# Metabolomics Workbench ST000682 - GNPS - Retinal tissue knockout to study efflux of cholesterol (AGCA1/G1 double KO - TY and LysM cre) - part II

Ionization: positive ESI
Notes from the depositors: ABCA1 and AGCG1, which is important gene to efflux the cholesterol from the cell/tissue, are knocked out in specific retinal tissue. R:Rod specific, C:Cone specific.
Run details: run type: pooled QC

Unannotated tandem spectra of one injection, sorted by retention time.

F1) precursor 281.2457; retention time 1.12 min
* 57.0726 -> 7
* 149.0239 -> 100
* 150.0261 -> 55
* 151.0280 -> 58
* 206.0880 -> 5
* 207.0895 -> 9
* 262.9828 -> 4
* 263.1266 -> 15
* 263.2363 -> 8
* 281.2496 -> 5

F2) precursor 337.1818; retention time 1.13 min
* 59.0631 -> 100
* 119.0860 -> 3
* 133.0651 -> 12
* 149.0246 -> 4
* 149.0587 -> 6
* 159.1201 -> 4
* 212.2347 -> 5
* 289.1513 -> 4
* 315.2567 -> 3
* 332.3310 -> 37

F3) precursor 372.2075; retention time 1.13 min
* 59.0637 -> 34
* 119.0870 -> 21
* 133.0648 -> 30
* 159.1185 -> 16
* 309.2168 -> 14
* 332.3352 -> 63
* 337.2157 -> 100
* 354.2506 -> 19
* 355.2467 -> 13
* 372.2023 -> 19

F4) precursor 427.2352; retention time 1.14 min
* 59.0616 -> 21
* 133.0632 -> 8
* 135.0803 -> 13
* 207.1026 -> 11
* 208.1055 -> 13
* 263.1288 -> 11
* 264.1327 -> 19
* 396.3389 -> 10
* 398.2006 -> 100
* 398.3265 -> 13

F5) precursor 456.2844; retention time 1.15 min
* 59.0624 -> 26
* 156.1377 -> 31
* 263.1301 -> 7
* 264.1291 -> 8
* 283.1727 -> 10
* 398.2058 -> 61
* 423.3329 -> 27
* 427.2413 -> 14
* 440.3541 -> 38
* 456.2839 -> 100

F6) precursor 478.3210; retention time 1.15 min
* 156.1385 -> 5
* 161.1324 -> 3
* 398.2059 -> 10
* 423.3324 -> 4
* 427.2337 -> 2
* 434.2576 -> 2
* 440.3579 -> 5
* 456.2859 -> 23
* 457.2968 -> 17
* 478.3213 -> 100

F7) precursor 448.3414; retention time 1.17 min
* 85.0292 -> 2
* 135.0800 -> 2
* 199.0733 -> 9
* 207.1014 -> 5
* 263.1259 -> 6
* 299.1635 -> 15
* 397.1992 -> 42
* 399.2505 -> 47
* 399.3431 -> 5
* 448.3422 -> 100

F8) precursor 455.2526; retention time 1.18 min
* 59.0629 -> 34
* 119.0853 -> 3
* 199.0678 -> 3
* 207.1017 -> 3
* 263.1290 -> 3
* 299.1621 -> 6
* 397.2002 -> 24
* 399.2510 -> 22
* 448.3416 -> 100
* 455.2516 -> 15

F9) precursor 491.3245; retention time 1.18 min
* 184.0719 -> 12
* 199.0727 -> 2
* 299.1636 -> 7
* 397.2020 -> 22
* 399.2079 -> 3
* 399.2490 -> 23
* 448.3410 -> 100
* 455.1700 -> 10
* 455.2523 -> 24
* 491.3223 -> 57

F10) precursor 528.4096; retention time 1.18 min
* 385.2751 -> 100
* 387.2796 -> 5
* 397.2019 -> 3
* 399.2516 -> 4
* 448.3430 -> 17
* 455.2493 -> 4
* 491.3252 -> 17
* 508.2845 -> 3
* 526.2914 -> 67
* 528.4146 -> 6

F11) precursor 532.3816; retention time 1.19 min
* 385.2730 -> 100
* 387.2753 -> 10
* 448.3427 -> 15
* 455.2491 -> 5
* 491.3254 -> 19
* 526.2905 -> 72
* 528.3014 -> 8
* 528.3871 -> 6
* 528.4139 -> 11
* 532.3822 -> 20

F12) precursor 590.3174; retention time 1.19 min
* 184.0735 -> 72
* 385.2737 -> 48
* 387.2844 -> 7
* 448.3414 -> 8
* 491.3187 -> 10
* 526.2971 -> 48
* 531.2515 -> 22
* 532.3917 -> 9
* 544.3382 -> 100
* 590.3181 -> 85

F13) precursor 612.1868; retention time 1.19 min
* 184.0732 -> 31
* 385.2744 -> 34
* 407.2570 -> 12
* 526.2961 -> 35
* 531.2460 -> 34
* 532.3822 -> 12
* 544.3410 -> 75
* 590.3181 -> 100
* 595.1614 -> 58
* 612.1817 -> 31

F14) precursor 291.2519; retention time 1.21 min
* 133.0654 -> 21
* 151.1065 -> 6
* 212.2342 -> 41
* 230.2426 -> 8
* 255.2261 -> 13
* 255.2405 -> 21
* 271.1512 -> 11
* 272.2599 -> 100
* 283.1742 -> 15
* 283.2357 -> 9

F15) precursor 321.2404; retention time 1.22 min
* 149.0217 -> 66
* 150.0270 -> 73
* 206.0912 -> 14
* 212.2353 -> 26
* 272.2601 -> 50
* 279.2248 -> 18
* 280.1625 -> 18
* 283.2244 -> 14
* 297.2336 -> 13
* 321.2403 -> 100

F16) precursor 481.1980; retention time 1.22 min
* 149.0225 -> 22
* 150.0257 -> 22
* 272.2538 -> 36
* 321.2422 -> 100
* 321.2664 -> 22
* 427.2974 -> 41
* 444.3260 -> 25
* 444.3491 -> 25
* 444.3721 -> 19
* 481.1959 -> 99

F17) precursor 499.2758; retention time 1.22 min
* 59.0620 -> 10
* 133.0872 -> 9
* 255.2305 -> 8
* 272.2545 -> 10
* 321.2394 -> 40
* 427.3040 -> 11
* 427.3235 -> 11
* 444.3346 -> 22
* 481.1991 -> 100
* 499.2750 -> 14

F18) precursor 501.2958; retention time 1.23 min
* 59.0627 -> 99
* 315.1824 -> 8
* 321.2417 -> 23
* 427.3042 -> 5
* 444.3123 -> 6
* 444.3249 -> 4
* 481.2000 -> 42
* 481.2941 -> 6
* 499.4066 -> 15
* 501.2948 -> 100

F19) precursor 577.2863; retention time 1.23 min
* 297.2231 -> 7
* 321.2410 -> 14
* 444.3300 -> 8
* 481.1997 -> 33
* 481.3401 -> 7
* 499.2785 -> 6
* 499.3977 -> 17
* 501.1867 -> 10
* 501.2971 -> 100
* 577.2896 -> 16

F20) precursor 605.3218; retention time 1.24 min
* 59.0626 -> 16
* 301.1406 -> 100
* 452.1680 -> 14
* 481.1986 -> 16
* 501.3006 -> 38
* 562.2758 -> 17
* 577.2935 -> 12
* 579.2867 -> 16
* 579.3225 -> 13
* 605.3193 -> 86

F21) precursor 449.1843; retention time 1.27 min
* 59.0634 -> 11
* 117.0118 -> 11
* 149.0225 -> 100
* 167.0343 -> 12
* 243.0172 -> 25
* 279.1726 -> 20
* 314.2120 -> 15
* 391.2915 -> 15
* 432.1810 -> 21
* 449.1894 -> 65

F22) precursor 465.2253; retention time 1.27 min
* 149.0243 -> 14
* 243.0175 -> 10
* 279.1795 -> 6
* 314.2187 -> 5
* 391.2827 -> 8
* 405.1694 -> 28
* 432.1768 -> 16
* 449.1845 -> 40
* 449.3459 -> 68
* 465.2253 -> 100

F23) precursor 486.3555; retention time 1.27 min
* 88.1148 -> 2
* 405.1671 -> 10
* 449.1900 -> 4
* 449.3465 -> 12
* 456.2505 -> 6
* 465.2250 -> 29
* 473.2655 -> 100

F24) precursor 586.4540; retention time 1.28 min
* 133.0870 -> 5
* 184.0737 -> 36
* 371.2317 -> 6
* 415.2543 -> 8
* 465.2251 -> 7
* 473.2672 -> 25
* 542.4303 -> 18
* 550.3256 -> 7
* 568.3401 -> 100
* 586.4533 -> 45

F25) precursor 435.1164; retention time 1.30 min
* 191.1178 -> 4
* 223.0531 -> 11
* 243.0203 -> 5
* 319.0483 -> 4
* 319.1683 -> 5
* 332.3324 -> 27
* 335.1818 -> 4
* 375.1107 -> 13
* 431.1782 -> 100
* 435.1210 -> 13

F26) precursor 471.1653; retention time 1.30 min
* 119.0866 -> 11
* 191.1197 -> 12
* 223.0500 -> 7
* 332.3307 -> 31
* 375.1144 -> 15
* 393.1090 -> 7
* 431.1745 -> 100
* 435.1346 -> 27
* 435.1627 -> 8
* 471.1640 -> 23

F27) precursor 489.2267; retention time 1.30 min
* 59.0629 -> 84
* 119.0862 -> 28
* 120.0893 -> 19
* 332.3279 -> 19
* 375.1158 -> 15
* 431.1757 -> 100
* 435.1187 -> 30
* 471.1733 -> 31
* 472.2730 -> 17
* 489.2276 -> 47

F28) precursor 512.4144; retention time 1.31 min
* 327.2053 -> 14
* 332.3322 -> 15
* 416.2065 -> 19
* 431.1729 -> 100
* 435.1223 -> 27
* 471.1635 -> 44
* 472.2855 -> 28
* 489.2326 -> 64
* 489.3084 -> 28
* 512.4092 -> 32

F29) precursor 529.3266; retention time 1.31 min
* 59.0626 -> 23
* 431.1751 -> 28
* 435.1270 -> 9
* 471.1722 -> 15
* 472.2726 -> 5
* 489.2288 -> 18
* 512.3304 -> 5
* 512.3555 -> 6
* 512.4108 -> 15
* 529.3264 -> 100

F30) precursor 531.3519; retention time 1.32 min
* 388.2909 -> 5
* 390.2747 -> 5
* 431.1765 -> 13
* 469.1639 -> 5
* 471.1643 -> 10
* 489.2315 -> 10
* 512.3434 -> 6
* 512.4183 -> 9
* 529.3274 -> 100
* 529.3781 -> 4
